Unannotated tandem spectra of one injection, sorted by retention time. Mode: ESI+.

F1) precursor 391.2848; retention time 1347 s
peak_mz	I(rel)
149.0742	0.421
167.0782	0.108
177.0425	0.076
195.1237	0.264
245.0951	0.080
251.0110	0.466
261.1349	0.218
279.2133	1.000
294.8954	0.059
317.0459	0.029
335.1689	0.304
345.3259	0.059
346.2713	0.048
347.2008	0.047
355.2644	0.035
363.2998	0.134
373.2599	0.339
374.3029	0.058

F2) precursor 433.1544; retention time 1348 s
peak_mz	I(rel)
98.9843	1.000
208.9529	0.211
210.9500	0.279
212.9468	0.030
244.9973	0.039
320.9190	0.048
321.0287	0.067
322.9160	0.036
377.0917	0.158
433.1533	0.169

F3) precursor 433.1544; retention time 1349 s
peak_mz	I(rel)
208.9741	0.060
210.8822	0.096
244.9246	0.017
279.1587	0.013
318.8684	0.149
319.9305	0.019
320.8747	1.000
321.8943	0.047
322.8319	0.747
323.8490	0.046
335.1481	0.014
373.0580	0.014
377.0445	0.712
378.0066	0.014
415.2997	0.055
416.2966	0.020

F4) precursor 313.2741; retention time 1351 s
peak_mz	I(rel)
81.0723	0.136
111.0347	0.030
123.1476	0.142
125.0863	0.074
137.0306	0.192
139.1527	0.022
159.0509	0.022
165.1837	0.059
183.0995	0.028
201.1819	0.045
219.1829	0.030
221.2148	0.121
239.2556	0.795
257.2166	1.000
258.0849	0.036
281.2756	0.085
282.8033	0.016
295.3457	0.105

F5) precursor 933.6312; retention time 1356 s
peak_mz	I(rel)
452.2149	0.427
465.3045	0.217
482.3956	1.000
491.3739	0.169
649.0353	0.240
650.0947	0.151
667.1276	0.131
801.4158	0.134
860.2633	0.220
871.4508	0.178
872.3904	0.218
873.4508	0.188
890.0779	0.143
891.1002	0.338
897.7709	0.132
898.7672	0.293
903.0576	0.235
919.5813	0.258

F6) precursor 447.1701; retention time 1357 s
peak_mz	I(rel)
177.0578	0.044
180.1071	0.077
215.1804	0.032
223.1132	0.035
253.1935	0.029
259.0450	0.175
260.0851	0.034
279.2393	0.041
297.2802	0.114
321.3075	0.037
335.1910	0.089
351.1844	0.031
391.1261	1.000
428.3318	0.053
429.1568	0.074
430.3092	0.049
431.2038	0.189
433.2858	0.039

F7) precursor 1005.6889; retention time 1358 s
peak_mz	I(rel)
465.3132	0.086
482.3138	0.267
524.3501	0.486
526.3615	0.088
647.2199	0.126
678.3184	0.098
883.4484	0.279
931.6359	0.078
940.6936	0.104
944.4607	1.000
945.4464	0.194
946.4243	0.108
947.8142	0.088
954.7817	0.116
960.1693	0.077
977.4967	0.146
987.6283	0.437
988.5006	0.127

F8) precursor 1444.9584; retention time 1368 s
peak_mz	I(rel)
461.5123	0.292
771.5741	0.280
808.2028	0.243
851.1312	0.218
963.4575	0.683
974.0403	0.261
1069.4733	0.258
1117.4305	0.291
1118.5782	0.236
1133.0836	0.285
1214.4980	0.273
1281.5897	1.000
1381.5735	0.359
1384.2117	0.682
1385.8740	0.231
1413.9050	0.278
1414.7686	0.211
1426.7744	0.317

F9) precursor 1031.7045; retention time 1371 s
peak_mz	I(rel)
465.3932	0.049
466.3151	0.106
526.3660	0.196
527.4303	0.183
528.4811	0.111
550.5177	0.199
573.2833	0.042
908.6270	0.055
928.0654	0.059
952.7526	0.051
969.5538	0.705
970.5959	1.000
971.6067	0.153
972.4170	0.042
973.6932	0.045
988.7847	0.080
1013.0559	0.047
1013.7764	0.058

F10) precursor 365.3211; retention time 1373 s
peak_mz	I(rel)
159.0735	0.232
161.1726	0.263
201.1397	0.492
203.2585	0.316
213.1955	0.410
215.1710	0.251
227.1863	0.279
229.2309	0.204
241.1969	0.335
253.1472	0.264
255.2010	1.000
267.2421	0.217
269.2104	0.308
281.2689	0.253
283.3090	0.434
295.2522	0.251
309.2172	0.420
323.3217	0.206

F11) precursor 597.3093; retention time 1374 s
peak_mz	I(rel)
275.0159	0.065
315.3357	0.052
317.0979	0.070
331.1111	0.091
355.4211	0.070
369.1506	0.075
409.3820	0.070
457.0262	0.053
469.5302	0.096
473.5291	0.193
527.2868	0.073
536.3226	0.087
537.1963	0.061
539.2300	0.106
541.4833	0.201
576.2122	0.061
579.4172	0.072
597.3176	1.000

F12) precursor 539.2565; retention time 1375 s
peak_mz	I(rel)
131.0327	0.047
141.0809	0.019
143.9993	0.013
145.0189	0.015
158.9722	0.352
174.9603	0.120
231.0036	0.286
253.0505	0.170
271.9167	0.020
273.0431	0.011
287.0507	0.019
479.4574	0.012
483.2018	1.000
484.2141	0.010
508.4370	0.022
521.3705	0.029
522.2898	0.020
531.3637	0.012

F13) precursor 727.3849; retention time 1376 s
peak_mz	I(rel)
461.3104	0.169
467.3948	0.130
470.3492	0.158
550.3574	0.227
609.2310	0.183
624.1855	0.185
639.2477	0.257
666.1891	0.153
667.4652	0.970
669.2476	0.266
683.2845	0.218
684.3947	0.172
699.4347	0.200
708.7113	0.746
709.4857	1.000
710.3578	0.136
717.4387	0.137
719.2681	0.165

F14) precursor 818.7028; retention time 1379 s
peak_mz	I(rel)
184.0110	0.380
263.2481	0.076
546.4192	0.114
608.5364	0.108
633.7046	0.904
648.3800	0.089
656.7007	0.129
672.3088	0.096
720.6749	0.123
756.2676	0.107
757.5210	0.294
758.4136	0.265
759.6130	0.547
764.4845	0.099
775.7476	0.130
782.7780	0.153
800.6228	1.000
801.7028	0.274

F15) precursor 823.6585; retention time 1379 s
peak_mz	I(rel)
439.2050	0.149
558.3287	0.129
567.3195	0.194
639.6296	0.156
651.5023	0.169
681.8307	0.184
718.6580	0.154
725.5758	0.759
738.4741	0.166
762.4286	0.545
763.4913	0.267
764.4392	0.368
765.7186	0.146
767.5045	0.192
786.2759	0.179
793.6437	0.161
805.4989	1.000
806.4612	0.136

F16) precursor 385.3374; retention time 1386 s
peak_mz	I(rel)
119.0185	0.090
167.0603	0.129
173.2196	0.106
202.2040	0.125
227.0088	0.095
245.2047	0.097
257.2826	0.168
293.3555	0.107
297.1075	0.269
303.3799	0.173
316.3794	0.091
321.2051	0.094
328.1189	0.131
329.0448	0.197
341.3503	0.100
352.9082	0.098
367.3728	1.000
368.6624	0.215

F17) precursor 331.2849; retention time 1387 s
peak_mz	I(rel)
95.0851	0.719
98.9840	1.000
106.8850	0.455
144.0759	0.484
167.2170	0.496
190.0486	0.420
191.1818	0.571
205.1656	0.486
231.2118	0.631
243.8337	0.378
271.2435	0.526

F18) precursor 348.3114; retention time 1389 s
peak_mz	I(rel)
108.1183	0.017
135.9747	1.000
178.0175	0.039
213.8742	0.017
242.0144	0.024
252.1593	0.021
259.2113	0.022
268.0256	0.060
288.3085	0.014
289.0399	0.056
290.1598	0.126
301.1943	0.037
306.3545	0.018
307.1815	0.014
316.3718	0.037
330.2243	0.085
331.1340	0.307
340.2953	0.020

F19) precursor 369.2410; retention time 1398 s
peak_mz	I(rel)
95.0856	0.042
97.1018	0.034
106.0862	0.057
106.8484	0.025
109.1015	0.038
164.2034	0.023
181.0257	0.127
283.1328	0.027
295.1938	0.118
308.2998	0.029
310.1674	0.067
313.2061	0.070
327.0779	1.000
340.7382	0.030
351.3387	0.030
359.3585	0.025

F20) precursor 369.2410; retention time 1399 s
peak_mz	I(rel)
153.0984	0.056
181.0139	0.114
203.1442	0.070
243.2403	0.068
280.9925	0.228
295.2200	0.386
307.2910	0.065
309.1707	0.165
311.2021	0.092
313.3416	0.140
323.3885	0.059
327.1100	1.000
328.0529	0.080
333.2652	0.061
339.3853	0.077
350.2419	0.051
351.2049	0.699
352.3816	0.166

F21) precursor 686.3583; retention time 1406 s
peak_mz	I(rel)
157.0835	0.222
354.3920	0.233
377.3493	0.264
431.1913	0.543
455.1841	0.252
496.5101	1.000
540.4167	0.202
552.6324	0.328
565.5678	0.201
594.1273	0.453
626.5281	0.257
627.3569	0.191
628.6453	0.204
630.3124	0.418
651.5338	0.209
658.5074	0.194
668.5853	0.525
670.5097	0.368

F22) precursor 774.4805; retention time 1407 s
peak_mz	I(rel)
184.0060	1.000
417.3521	0.206
478.3210	0.239
481.3219	0.155
552.2350	0.134
556.3466	0.187
607.4704	0.166
608.6801	0.180
656.5913	0.201
714.4962	0.300
715.5470	0.140
730.9974	0.130
732.1541	0.220
742.4811	0.164
743.2789	0.137
756.4185	0.512
757.5291	0.346
765.4567	0.135

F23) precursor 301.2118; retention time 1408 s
peak_mz	I(rel)
113.1235	0.097
193.0912	0.101
270.2947	0.135
283.3423	1.000
298.1574	0.058

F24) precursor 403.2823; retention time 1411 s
peak_mz	I(rel)
133.1613	0.143
177.0663	0.311
192.9913	0.246
199.1880	0.149
235.2227	0.234
276.1956	0.380
303.8619	0.143
305.2853	0.230
345.2435	0.162
347.2827	0.313
357.0679	0.149
361.2955	0.131
367.1468	0.434
375.3800	0.281
385.3859	0.180
395.0441	1.000
401.0606	0.104

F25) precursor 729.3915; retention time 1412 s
peak_mz	I(rel)
437.1630	0.057
460.2603	0.058
471.2920	0.052
473.2012	0.138
474.8354	0.116
489.4983	0.061
508.3397	0.077
610.1057	0.087
614.3617	0.063
631.5900	0.139
669.3639	0.188
670.5518	0.473
671.5105	1.000
673.3846	0.131
687.3629	0.073
698.4342	0.056
711.6990	0.212
712.5841	0.055

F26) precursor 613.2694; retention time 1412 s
peak_mz	I(rel)
175.0154	0.023
181.0259	0.090
189.0309	0.046
227.0463	0.055
239.0465	0.023
241.0624	0.020
245.0936	0.087
257.0569	0.029
283.1094	0.138
297.1249	0.032
313.1198	1.000
327.1355	0.030
353.1871	0.013
369.1824	0.353
383.1978	0.018
501.1433	0.083
557.2059	0.800
613.2684	0.355

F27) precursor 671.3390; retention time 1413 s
peak_mz	I(rel)
181.0260	0.156
182.0294	0.054
245.0936	0.052
246.0966	0.037
283.1093	0.057
284.1129	0.056
313.1198	0.133
314.1234	0.172
315.1255	0.107
369.1825	0.335
370.1862	0.569
371.1888	0.471
557.2059	0.031
558.2100	0.216
559.2124	0.492
614.2719	0.242
615.2746	1.000
671.3375	0.538

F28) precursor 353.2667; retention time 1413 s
peak_mz	I(rel)
109.1013	0.013
123.1166	0.021
149.1319	0.016
151.1479	0.016
211.8437	0.014
240.7354	0.012
241.0628	0.023
264.2685	0.047
278.2835	0.030
282.2811	0.018
290.2838	0.149
292.2617	0.046
305.2949	0.042
308.2949	0.103
323.3065	0.052
335.3053	0.374
336.2980	0.016
353.2661	1.000

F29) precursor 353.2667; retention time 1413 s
peak_mz	I(rel)
123.0839	0.011
151.1476	0.010
191.2069	0.014
241.1042	0.012
264.2246	0.044
282.3004	0.016
292.3167	0.015
293.2600	0.024
295.3035	0.014
297.1152	0.013
305.3354	0.015
307.2757	0.016
308.3654	0.056
317.3916	0.054
323.2957	0.177
335.2744	0.866
336.1962	0.130
353.2700	1.000

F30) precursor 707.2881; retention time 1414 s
peak_mz	I(rel)
238.2206	0.565
243.0242	1.000
451.3210	0.933
456.1341	0.485
488.3642	0.361
489.1437	0.494
567.2050	0.524
583.5304	0.339
591.2811	0.328
609.2920	0.432
646.4972	0.831
652.3245	0.343
660.4122	0.393
662.5436	0.289
687.3892	0.418
688.6885	0.584
690.4073	0.678
691.1577	0.983

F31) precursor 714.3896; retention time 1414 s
peak_mz	I(rel)
181.0258	0.056
191.1432	0.012
227.0464	0.012
245.0935	0.039
283.1092	0.071
313.1197	0.179
339.1727	0.020
353.1872	0.018
369.1821	0.571
383.1981	0.024
501.1432	0.024
557.2056	0.429
613.2680	1.000
669.3305	0.671

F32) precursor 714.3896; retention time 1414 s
peak_mz	I(rel)
191.1078	0.055
345.0408	0.106
413.0953	0.051
457.3664	0.075
459.3500	0.065
476.3469	0.117
524.4648	0.100
568.2233	0.090
587.1199	0.097
602.3574	0.124
654.3071	0.117
655.3401	0.078
658.3951	1.000
669.3918	0.629
686.2157	0.111
696.0314	0.197
707.2682	0.083
708.2328	0.074

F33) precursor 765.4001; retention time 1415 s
peak_mz	I(rel)
96.9219	0.048
97.0760	0.850
125.0957	0.089
135.0801	0.138
153.0911	0.165
184.0725	0.237
191.1425	0.250
193.9753	0.051
305.8924	0.056
327.1738	0.232
345.1819	0.073
530.2537	0.047
559.1595	0.048
613.2539	0.073
614.2585	0.056
667.4702	1.000
691.2769	0.059
707.2913	0.047

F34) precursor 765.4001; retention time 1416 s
peak_mz	I(rel)
481.2430	0.061
484.2008	0.077
509.1366	0.049
540.2845	0.037
607.5056	0.052
636.1937	0.316
661.4691	0.049
667.4852	1.000
677.5482	0.069
691.5662	0.043
694.4865	0.044
705.4797	0.093
706.6084	0.048
707.4417	0.245
721.5310	0.038
746.4301	0.048
747.4753	0.109
748.2423	0.049

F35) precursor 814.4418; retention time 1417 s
peak_mz	I(rel)
95.0849	0.034
95.9468	0.032
128.1069	0.075
158.8480	0.028
184.0729	1.000
196.0596	0.032
207.9973	0.122
358.6676	0.030
393.4333	0.031
400.6714	0.030
439.7433	0.032
551.3558	0.031
557.1954	0.046
607.5490	0.040
618.8348	0.031
629.5295	0.034
767.8058	0.029
783.2647	0.036

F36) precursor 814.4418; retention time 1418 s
peak_mz	I(rel)
361.0002	0.125
524.2379	0.163
558.3124	0.168
581.2006	0.155
583.2715	0.154
669.5867	0.338
692.3943	0.124
711.2964	0.381
716.6005	0.239
728.4827	0.126
729.4298	0.157
752.0342	0.159
754.6279	0.280
755.5121	0.470
759.3828	0.120
784.4728	0.316
796.5770	1.000
797.3798	0.226

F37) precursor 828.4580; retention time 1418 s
peak_mz	I(rel)
92.8755	0.015
104.1070	0.151
124.9989	0.025
142.1228	0.020
175.0325	0.016
184.0730	1.000
223.9710	0.038
240.0271	0.015
402.9096	0.016
518.2762	0.015
569.6108	0.017
632.1439	0.017
645.0019	0.016

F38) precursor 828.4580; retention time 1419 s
peak_mz	I(rel)
184.0968	0.483
224.0572	0.414
539.1479	0.416
572.3210	1.000
610.3373	0.486
643.6399	0.672
705.3431	0.531
730.6649	0.609
741.5176	0.945
748.3134	0.540
754.5070	0.419
768.5603	0.670
769.4916	0.733
792.4901	0.717
799.3595	0.664
810.3723	0.825
811.2275	0.489
819.2401	0.408

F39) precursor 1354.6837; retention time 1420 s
peak_mz	I(rel)
485.1104	0.447
686.5405	0.414
912.4500	0.412
986.2556	0.457
1181.0264	0.489
1267.8812	0.946
1290.7294	0.438
1293.6818	0.842
1295.8416	1.000
1296.8315	0.590
1298.5068	0.568
1320.8129	0.511
1335.5200	0.383
1336.1609	0.763
1336.9347	0.502
1337.6986	0.869
1338.4958	0.345
1343.2966	0.531

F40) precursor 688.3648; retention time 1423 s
peak_mz	I(rel)
261.2522	0.181
321.2044	0.206
405.3629	0.989
469.5170	0.368
471.2690	0.304
497.2484	0.389
503.6546	0.243
603.4530	0.213
629.2083	0.913
632.3337	0.416
642.7080	0.198
645.4124	0.317
647.3414	0.388
658.7249	0.194
660.8511	1.000
669.9351	0.480
670.7189	0.544
671.4008	0.255

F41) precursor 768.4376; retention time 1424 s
peak_mz	I(rel)
100.1122	1.000
108.0676	0.010
146.9817	0.058
184.0730	0.379
283.1073	0.016
286.0040	0.011
313.1211	0.052
369.1828	0.118
557.2050	0.084
563.5396	0.039
576.7776	0.011
585.5211	0.021
613.2671	0.214
669.3322	0.132
670.4771	0.022
678.2635	0.013
709.5156	0.037

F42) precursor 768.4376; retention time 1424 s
peak_mz	I(rel)
550.2100	0.090
587.5336	0.085
593.0131	0.091
598.6903	0.068
613.3095	0.154
669.5142	0.625
670.5829	0.251
683.3287	0.111
691.8120	0.069
694.4065	0.148
708.4701	0.284
709.6309	1.000
710.5498	0.075
712.4319	0.120
726.5372	0.095
732.3457	0.228
750.4578	0.363
751.3412	0.072

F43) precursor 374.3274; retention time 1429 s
peak_mz	I(rel)
190.9800	0.249
194.9900	0.134
213.0575	0.280
237.0770	0.268
268.0039	0.153
286.3530	0.295
307.1478	0.164
314.1828	0.823
315.2562	1.000
319.2432	0.316
324.0970	0.153
328.3418	0.147
332.1035	0.270
347.2794	0.130
356.3851	0.663
357.4118	0.443
358.2318	0.639
364.9812	0.336

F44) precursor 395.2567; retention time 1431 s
peak_mz	I(rel)
109.1261	0.056
133.0917	0.025
180.1334	0.051
193.1464	0.033
225.0541	0.033
230.2751	0.023
232.1285	0.034
241.2539	0.075
321.3066	0.147
338.8650	0.047
345.3536	0.038
348.2375	0.056
349.3622	0.058
354.1331	0.032
359.3699	0.075
367.2380	0.063
376.2626	0.060
377.2883	1.000

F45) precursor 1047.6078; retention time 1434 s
peak_mz	I(rel)
603.4860	0.136
699.0811	0.108
747.6326	0.151
768.4470	0.149
769.7996	0.110
788.4938	0.266
791.5487	1.000
837.7246	0.156
881.6904	0.147
900.3583	0.116
928.9612	0.133
973.6042	0.302
1003.9878	0.198
1005.3317	0.112
1011.3989	0.192
1023.4440	0.141
1028.7675	0.198
1029.6995	0.667

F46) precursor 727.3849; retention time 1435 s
peak_mz	I(rel)
370.2349	0.101
371.1638	0.153
413.3176	0.231
471.2295	0.147
541.8931	0.140
599.2567	0.111
613.4194	0.069
628.6351	0.146
642.0103	0.087
652.1249	0.083
654.3585	0.113
666.4847	0.113
667.4908	0.510
668.5698	0.236
669.4664	1.000
691.2998	0.103
709.3186	0.437
710.3169	0.152

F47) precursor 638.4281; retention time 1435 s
peak_mz	I(rel)
119.8928	0.019
220.9790	0.021
300.9519	0.018
301.2104	0.064
340.2802	0.021
393.0837	0.056
394.0887	0.063
395.0925	0.054
470.1233	0.022
471.1266	0.030
526.1813	0.153
527.1862	0.373
568.8069	0.019
582.2453	0.236
583.2471	1.000
584.9960	0.018
594.7836	0.023
632.5472	0.022

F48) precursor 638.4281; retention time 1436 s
peak_mz	I(rel)
301.2234	0.019
380.3224	0.017
527.3196	0.026
581.3687	0.011
582.2775	0.240
583.2471	1.000
584.0714	0.011
621.5311	0.020

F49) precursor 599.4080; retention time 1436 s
peak_mz	I(rel)
93.0486	0.012
97.9617	0.012
104.1068	0.023
133.1473	0.011
163.1120	0.040
219.1741	0.830
220.1775	1.000
221.1805	0.421
261.8657	0.011
369.4467	0.012
464.9450	0.012
540.3138	0.056

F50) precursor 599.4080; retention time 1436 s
peak_mz	I(rel)
204.2509	0.025
219.0815	0.969
220.1063	1.000
221.1181	0.425
313.1635	0.025
343.2500	0.018
469.2136	0.027
511.4318	0.022
525.4346	0.098
526.3927	0.090
539.3829	0.026
543.2483	0.060
554.3052	0.023
563.4100	0.018
579.1862	0.022
581.2425	0.166
582.3537	0.587
590.7979	0.021

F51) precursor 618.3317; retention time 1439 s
peak_mz	I(rel)
211.0982	0.143
352.3713	0.150
362.1727	0.173
380.4077	0.173
390.2694	0.721
400.4795	0.271
424.0698	0.144
513.4080	0.346
533.2576	0.137
543.2888	0.150
546.3876	0.151
557.4593	0.572
558.4745	1.000
559.5920	0.641
562.2269	0.277
588.3494	0.194
600.4976	0.602
601.4161	0.209

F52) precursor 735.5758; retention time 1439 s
peak_mz	I(rel)
90.9376	0.015
104.1065	0.015
178.0181	0.015
184.0730	1.000
185.0767	0.125
222.0350	0.018
323.2401	0.039
397.2789	0.101
433.8729	0.015
459.4186	0.014
478.8611	0.030
479.8662	0.031
483.6875	0.019
494.0800	0.017
546.2576	0.077
617.0957	0.016
629.4114	0.038
647.4119	0.061

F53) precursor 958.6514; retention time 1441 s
peak_mz	I(rel)
492.5526	0.210
672.4535	0.284
675.0341	0.250
699.5140	0.229
700.2012	0.213
702.4429	0.284
741.2340	0.207
838.6542	0.216
871.6985	0.406
884.4634	0.219
886.3461	0.242
898.0574	0.301
898.7595	0.304
902.6058	0.203
907.6531	0.304
915.4249	0.286
940.6460	1.000
941.6133	0.676

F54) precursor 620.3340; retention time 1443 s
peak_mz	I(rel)
299.1643	0.633
342.3307	0.925
364.1911	0.831
437.2922	0.491
452.9304	0.705
485.5372	0.633
494.1832	0.584
523.2805	0.456
527.8156	1.000
558.1922	0.629
561.1138	0.715
562.3207	0.397
564.3104	0.658
565.2727	0.612
572.1136	0.808
584.4551	0.401
590.7772	0.886
602.6987	0.864

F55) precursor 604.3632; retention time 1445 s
peak_mz	I(rel)
166.0222	0.189
167.0263	0.041
168.0268	0.016
219.1741	0.069
220.1774	0.082
221.1804	0.029
241.1555	0.011
242.1598	0.009
384.1894	0.050
385.1924	0.109
386.1950	0.078
604.3624	1.000

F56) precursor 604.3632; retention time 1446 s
peak_mz	I(rel)
165.9422	0.601
166.9417	0.147
168.0598	0.071
219.1646	0.077
220.2147	0.126
241.1498	0.038
319.3344	0.059
384.3238	0.637
385.2073	1.000
386.2149	0.854
407.3551	0.038
409.1710	0.045
482.2339	0.091
513.3612	0.057
529.7491	0.055
543.1918	0.051
586.5792	0.132
587.3519	0.112

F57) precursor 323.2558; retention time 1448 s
peak_mz	I(rel)
179.2183	0.520
187.1783	0.113
209.1350	0.252
210.8867	1.000
212.8855	0.358
217.2653	0.612
223.0988	0.298
247.3052	0.064
252.1967	0.114
268.2040	0.125
279.2979	0.229
281.1241	0.240
293.2118	0.181
303.0352	0.149
321.1772	0.762

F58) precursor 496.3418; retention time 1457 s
peak_mz	I(rel)
152.0474	0.047
184.1276	0.126
248.2105	0.081
258.1588	0.072
302.1776	0.071
324.9001	0.044
376.2905	0.075
433.4163	0.056
434.3469	0.055
435.3211	0.115
436.0625	0.084
440.3021	0.115
452.3133	0.062
454.3888	0.049
459.5150	0.079
468.3090	0.069
478.3661	1.000
479.3094	0.146

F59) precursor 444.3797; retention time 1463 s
peak_mz	I(rel)
205.1283	0.180
324.1559	0.196
325.2178	0.135
327.1455	0.125
341.1987	0.318
358.9395	0.177
363.2706	0.165
377.7498	0.122
379.4044	0.136
384.0695	0.362
385.0953	0.258
389.1592	0.148
408.0511	0.144
426.2182	0.952
427.3023	1.000
429.1710	0.123
435.1773	0.184
435.9489	0.132

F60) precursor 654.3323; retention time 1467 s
peak_mz	I(rel)
245.1990	0.317
248.1078	0.300
342.2062	0.262
397.2896	0.673
398.1732	0.356
479.3392	0.269
491.1339	0.308
529.8252	0.310
530.6213	0.273
565.4374	0.326
569.6152	0.398
596.5249	0.191
598.3916	0.373
604.3427	0.214
636.1592	1.000
636.9924	0.242
640.0665	0.245
645.1014	0.200

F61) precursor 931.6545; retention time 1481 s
peak_mz	I(rel)
312.3655	0.073
448.3806	0.068
449.3048	0.026
466.4093	1.000
589.4427	0.047
590.2598	0.030
748.5348	0.032
828.6443	0.026
845.4454	0.030
846.6243	0.036
871.5515	0.070
872.5133	0.070
873.6614	0.057
888.6890	0.033
899.5424	0.031
913.2904	0.055
914.4564	0.145
931.6609	0.501

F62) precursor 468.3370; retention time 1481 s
peak_mz	I(rel)
294.3156	0.519
295.3191	0.310
296.3222	1.000
312.3259	0.150
313.3293	0.113
314.3326	0.363
392.2934	0.014
393.2965	0.030
394.2982	0.138
450.3247	0.183
468.3357	0.121

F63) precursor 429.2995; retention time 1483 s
peak_mz	I(rel)
98.9843	1.000
149.0451	0.043
208.9530	0.450
310.2840	0.017
311.2949	0.046
312.2971	0.062
318.9223	0.074
341.0177	0.096
355.2522	0.026
359.0285	0.142
429.2966	0.402

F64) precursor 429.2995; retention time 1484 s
peak_mz	I(rel)
208.8941	0.090
309.3297	0.011
311.3466	0.018
312.3123	0.034
318.8695	1.000
319.7997	0.029
340.9745	0.281
411.4156	0.031

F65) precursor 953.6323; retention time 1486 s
peak_mz	I(rel)
274.9572	0.162
292.9671	0.137
299.9893	0.175
312.3264	0.201
317.9995	0.147
330.9826	0.524
348.9914	0.133
445.2683	0.457
488.3035	0.218
537.2710	0.119
543.2348	0.157
550.2526	0.164
568.2632	0.567
581.2504	0.136
586.2773	0.168
599.2585	1.000
849.5242	0.186
867.5336	0.268

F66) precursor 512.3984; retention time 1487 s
peak_mz	I(rel)
104.1093	0.092
156.1365	0.021
167.9225	0.026
169.0068	0.027
184.0900	0.055
185.0849	0.017
186.0917	0.023
424.3610	0.048
434.5223	0.018
435.4503	0.023
449.3037	0.036
450.3297	0.091
451.3013	0.446
452.3056	0.061
453.4772	0.033
481.4392	0.102
494.4521	0.131
512.3928	1.000

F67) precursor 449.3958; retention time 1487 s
peak_mz	I(rel)
294.3159	0.167
295.3190	1.000

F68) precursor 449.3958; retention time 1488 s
peak_mz	I(rel)
147.0211	0.010
242.9664	0.174
294.3046	0.185
295.3046	1.000
296.3338	0.025
393.1884	0.015
417.1996	0.039
431.5252	0.019

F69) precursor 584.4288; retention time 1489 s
peak_mz	I(rel)
183.9422	0.304
219.1660	0.097
220.1183	0.114
229.0596	0.435
311.3403	1.000
371.2510	0.204
412.4173	0.082
497.3521	0.118
512.0158	0.070
524.3286	0.979
525.3999	0.734
526.3440	0.158
528.2125	0.192
548.3925	0.093
555.3495	0.089
562.2327	0.107
566.4680	0.836
567.4783	0.653

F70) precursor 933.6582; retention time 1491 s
peak_mz	I(rel)
449.4660	0.098
466.4079	0.407
467.3458	0.905
468.3044	1.000
651.4142	0.094
654.6195	0.082
666.4208	0.087
829.3480	0.101
872.4741	0.193
873.6040	0.217
874.5593	0.116
875.6082	0.123
878.4618	0.081
890.3859	0.115
896.6615	0.085
901.6742	0.087
915.6564	0.421
916.5750	0.231

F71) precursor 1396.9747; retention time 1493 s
peak_mz	I(rel)
410.1933	0.153
466.2639	0.276
702.7432	0.167
707.0854	0.544
845.5839	0.178
926.3871	0.291
931.4254	0.438
970.7703	1.000
971.6350	0.257
1129.4185	0.149
1211.7537	0.172
1294.5179	0.267
1310.1771	0.145
1323.5607	0.150
1360.8518	0.162
1378.0823	0.319
1379.1592	0.753
1395.3331	0.214

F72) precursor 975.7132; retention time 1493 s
peak_mz	I(rel)
124.9377	0.018
167.9794	0.441
182.9801	0.012
198.9748	0.011
290.9745	0.142
308.9859	0.045
449.2395	1.000
467.2515	0.042
502.4435	0.010
510.2923	0.709
572.2349	0.249
760.5594	0.019
812.8267	0.011
853.4927	0.055
914.5494	0.013
936.5394	0.012

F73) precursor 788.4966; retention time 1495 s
peak_mz	I(rel)
183.9988	0.304
346.1248	0.037
504.2101	0.041
570.2667	0.059
599.5563	0.049
648.6371	0.052
656.5450	0.052
661.4183	0.031
669.1371	0.029
693.2916	0.040
728.4519	0.055
729.5864	0.166
732.2603	0.047
744.9208	0.078
764.7018	0.031
770.5891	0.215
771.4504	0.078
788.5045	1.000

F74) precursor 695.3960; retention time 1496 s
peak_mz	I(rel)
120.9583	0.023
145.9977	0.045
184.0730	0.130
188.8905	0.025
217.8371	0.023
276.7098	0.026
353.1881	0.162
392.2774	0.021
413.3125	0.033
467.3256	0.039
506.3535	0.066
525.2157	0.042
581.2776	0.326
637.3408	1.000

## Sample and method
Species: Homo sapiens
Mass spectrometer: LTQ Orbitrap Velos
Method: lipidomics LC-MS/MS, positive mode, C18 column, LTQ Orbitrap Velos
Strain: Calu-3
Material: cultured lung cells, lipid extract
Time: 36 h
Treatment: mock infection
Extract: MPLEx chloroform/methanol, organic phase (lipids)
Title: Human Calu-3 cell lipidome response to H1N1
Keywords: omics, lipidomics, H7N9
